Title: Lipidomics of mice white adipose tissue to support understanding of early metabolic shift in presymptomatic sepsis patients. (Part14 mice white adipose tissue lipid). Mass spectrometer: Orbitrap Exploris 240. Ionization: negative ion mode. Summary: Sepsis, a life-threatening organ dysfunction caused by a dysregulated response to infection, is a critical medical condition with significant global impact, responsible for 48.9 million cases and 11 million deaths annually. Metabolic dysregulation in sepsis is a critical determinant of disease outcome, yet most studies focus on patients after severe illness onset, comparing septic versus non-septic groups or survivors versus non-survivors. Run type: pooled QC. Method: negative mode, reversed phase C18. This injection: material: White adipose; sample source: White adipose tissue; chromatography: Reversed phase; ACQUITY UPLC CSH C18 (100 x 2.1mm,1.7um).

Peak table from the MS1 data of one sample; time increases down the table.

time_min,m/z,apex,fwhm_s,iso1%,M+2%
3.75,243.053,5.5e5,5,-,-
3.76,846.011,1.3e6,16,61,-
3.76,201.071,1.2e6,5,-,-
3.76,611.132,1.2e6,8,-,-
3.76,227.494,7.7e5,5,-,-
3.76,359.084,7.6e5,4,-,-
3.76,712.168,6.5e5,6,-,-
3.76,1418.267,5.8e5,6,118,-
3.76,883.082,4.1e5,8,-,-
3.77,745.117,2.8e6,4,54,65
3.77,655.068,1.4e6,4,61,-
3.77,373.045,1.1e6,8,-,-
3.77,748.167,8.0e5,7,-,-
3.77,299.026,7.8e5,6,-,-
3.77,812.100,6.9e5,4,-,-
3.78,445.084,2.5e6,6,41,30
3.78,765.154,5.3e5,6,-,-
3.78,896.080,4.4e5,4,-,-
3.79,565.109,1.6e6,4,-,-
3.79,493.069,5.0e5,3,-,-
3.80,613.131,4.4e5,3,-,-
3.80,869.050,4.3e5,11,-,-
3.80,881.081,4.3e5,4,-,-
3.81,715.126,2.8e6,4,-,-
3.81,717.125,1.3e6,4,51,-
3.81,645.130,1.2e6,4,61,76
3.81,1346.245,4.7e5,3,106,-
3.81,879.076,3.5e5,4,54,-
3.82,754.076,9.4e5,5,66,37
3.82,878.077,3.8e5,7,-,-
3.82,833.041,3.7e5,12,-,-
3.83,657.160,6.4e5,6,-,-
3.85,731.066,1.4e6,4,53,45
3.88,505.051,1.8e6,5,49,30
3.88,748.146,1.6e6,5,66,59
3.88,685.151,1.2e6,4,59,45
3.88,641.107,1.2e6,5,57,32
3.88,667.141,1.1e6,5,67,36
3.88,821.116,8.8e5,5,68,66
3.88,935.108,4.3e5,6,77,67
3.89,721.127,2.9e6,3,60,85
3.89,797.046,3.5e5,3,50,61
3.89,782.071,3.5e5,4,48,-
3.89,711.147,3.4e5,5,67,74
3.91,804.014,6.5e5,6,66,73
3.91,793.985,5.3e5,5,69,103
3.93,824.061,3.5e5,12,-,-
3.94,705.097,6.1e5,8,62,75
3.95,831.093,1.7e6,5,60,47
3.95,783.114,1.2e6,6,65,40
3.95,839.990,9.0e5,4,74,109
3.95,850.016,7.8e5,4,64,83
3.95,831.960,4.1e5,4,51,66
3.95,1443.190,4.0e5,4,108,89
3.95,732.115,3.7e5,5,52,50
3.97,744.047,1.2e6,5,-,-
3.97,746.046,8.0e5,5,-,-
3.97,734.018,6.6e5,5,-,-
3.97,736.017,6.4e5,5,56,-
3.99,579.070,6.8e5,5,-,-
3.99,669.118,6.4e5,4,-,-
3.99,572.150,5.0e5,3,30,27
3.99,580.181,4.5e5,4,28,63
3.99,570.152,4.1e5,3,-,-
3.99,863.070,3.4e5,6,-,-
4.01,875.142,5.5e5,5,70,48
4.01,1058.326,3.5e5,6,68,-
4.02,797.126,8.1e5,5,78,-
4.02,454.134,4.5e5,4,-,-
4.02,567.088,3.3e5,4,-,-
4.03,202.079,3.0e6,5,12,-
4.03,743.138,2.1e6,4,-,-
4.03,744.138,1.9e6,4,-,-
4.03,444.105,1.6e6,4,24,88
4.03,745.139,1.5e6,4,56,24
4.03,203.087,9.8e5,6,-,-
4.03,523.059,5.8e5,5,42,49
4.03,645.100,4.5e5,3,33,-
4.03,203.074,4.1e5,5,-,-
4.03,448.099,3.8e5,4,-,-
4.04,748.146,3.7e6,5,71,54
4.04,821.115,3.3e6,4,78,55
4.04,849.110,2.0e6,5,77,60
4.04,1372.309,6.4e5,4,91,76
4.04,713.147,5.5e5,5,41,-
4.04,712.148,5.0e5,5,-,-
4.04,663.088,4.6e5,5,65,35
4.04,1371.310,4.3e5,3,-,-
4.04,249.978,4.0e5,33,-,-
4.04,859.092,3.8e5,5,-,-
4.04,753.140,3.3e5,5,37,-
4.05,725.122,2.5e6,7,45,29
4.05,711.147,5.3e5,6,-,-
4.05,235.926,4.2e5,31,-,-
4.05,921.034,3.7e5,3,-,-
4.05,920.033,3.4e5,6,-,-
4.06,755.114,2.6e6,5,71,53
4.08,731.155,3.2e6,4,63,53
4.08,832.076,4.1e5,3,29,-
4.09,922.078,1.1e6,5,82,98
4.09,903.152,5.6e5,5,87,60
4.09,932.105,4.7e5,5,86,67
4.09,535.098,4.4e5,4,-,-
4.09,869.166,3.7e5,4,88,91
4.09,960.052,3.7e5,4,56,57
4.09,868.048,3.6e5,5,71,-
4.10,645.130,8.4e5,12,60,-
4.10,935.107,7.3e5,8,64,56
4.10,803.140,6.1e5,7,-,-
4.10,947.181,5.7e5,4,66,81
4.10,447.082,4.6e5,10,24,-
4.10,1423.253,4.1e5,5,94,-
4.10,1082.346,3.4e5,3,108,108
4.10,648.129,3.4e5,12,65,-
4.11,828.094,3.7e6,5,65,51
4.11,461.116,2.2e6,6,42,23
4.11,593.122,2.0e6,5,58,-
4.11,445.084,2.0e6,12,-,-
4.11,719.149,1.7e6,4,62,-
4.11,224.027,1.5e6,5,8,8
4.11,371.066,1.3e6,5,35,20
4.11,299.043,9.1e5,5,20,-
4.11,611.133,5.8e5,5,-,-
4.11,612.133,3.8e5,5,55,22
4.13,298.047,1.6e6,5,-,-
4.13,669.119,1.6e6,5,-,-
4.13,670.120,1.1e6,5,69,24
4.13,225.025,1.1e6,5,-,-
4.13,299.027,4.5e5,7,-,-
4.14,859.111,1.1e6,5,63,63
4.14,731.178,1.0e6,6,46,23
4.14,1360.278,5.1e5,4,123,-
4.15,655.068,2.6e6,5,60,51
4.15,834.005,1.5e6,4,64,66
4.15,844.036,1.2e6,5,64,49
4.15,781.094,7.1e5,4,75,106
4.15,815.081,6.9e5,5,-,-
4.15,1352.247,6.8e5,5,86,58
4.15,816.077,6.3e5,5,-,-
4.15,1350.247,4.8e5,5,101,-
4.15,791.124,4.5e5,4,66,55
4.16,768.109,2.9e6,4,58,43
4.16,1292.262,1.4e6,5,68,49
4.16,667.194,1.1e6,4,-,-
4.16,1290.263,1.1e6,5,97,-
4.16,668.195,8.9e5,4,60,19
4.16,1300.293,8.6e5,4,103,102
4.16,711.161,7.2e5,5,52,-
4.16,772.135,5.1e5,5,63,69
4.16,357.013,4.6e5,7,33,-
4.16,706.110,4.3e5,3,63,44
4.16,782.161,4.1e5,4,-,-
4.16,783.161,3.7e5,6,56,41
4.16,666.197,3.5e5,4,-,-
4.17,752.047,2.0e6,5,44,11
4.17,742.018,8.2e5,5,46,-
4.18,738.021,1.4e6,6,52,107
4.18,754.078,9.2e5,6,57,58
4.18,647.129,7.0e5,12,-,-
4.19,713.147,1.3e6,5,68,43
4.20,744.048,1.8e6,8,60,82
4.20,210.950,3.4e5,30,-,-
4.21,734.018,1.3e6,7,65,106
4.21,727.118,6.8e5,8,47,-
4.21,219.845,4.1e5,12,-,-
4.22,654.302,4.0e5,5,27,-
4.23,804.014,4.8e5,8,67,68
4.23,688.434,3.5e5,5,48,-
4.24,669.120,1.3e6,8,65,44
4.24,579.070,1.0e6,5,52,38
4.24,894.063,5.0e5,5,80,98
4.24,873.162,4.0e5,5,74,-
4.24,879.194,3.7e5,5,74,68
4.24,886.031,3.7e5,4,71,-
4.24,805.175,3.6e5,4,82,77
4.26,828.094,2.0e6,5,77,55
4.26,802.141,1.2e6,5,31,-
4.26,719.149,9.2e5,5,62,67
4.26,371.066,8.6e5,4,28,17
4.26,596.102,6.9e5,7,-,-
4.26,731.158,5.4e5,3,71,61
4.26,846.011,4.9e5,3,52,48
4.26,597.102,4.8e5,6,42,15
4.29,859.113,7.9e5,5,64,47
4.29,785.090,5.3e5,9,47,-
4.29,869.983,3.6e5,3,78,-
4.30,834.006,2.9e6,4,75,92
4.30,815.081,1.6e6,4,72,61
4.30,844.035,1.6e6,4,71,56
4.30,655.067,1.4e6,5,65,47
4.30,781.094,7.8e5,3,59,93
4.30,871.980,4.5e5,3,49,49
4.31,715.125,8.4e5,7,57,-
4.33,879.137,3.6e5,3,54,-
4.34,939.092,7.1e5,7,-,-
4.35,731.066,2.3e6,5,70,56
4.35,793.141,7.8e5,7,-,-
4.35,871.008,5.2e5,7,-,-
4.37,924.037,3.3e6,7,67,86
4.37,461.116,2.9e6,5,39,24
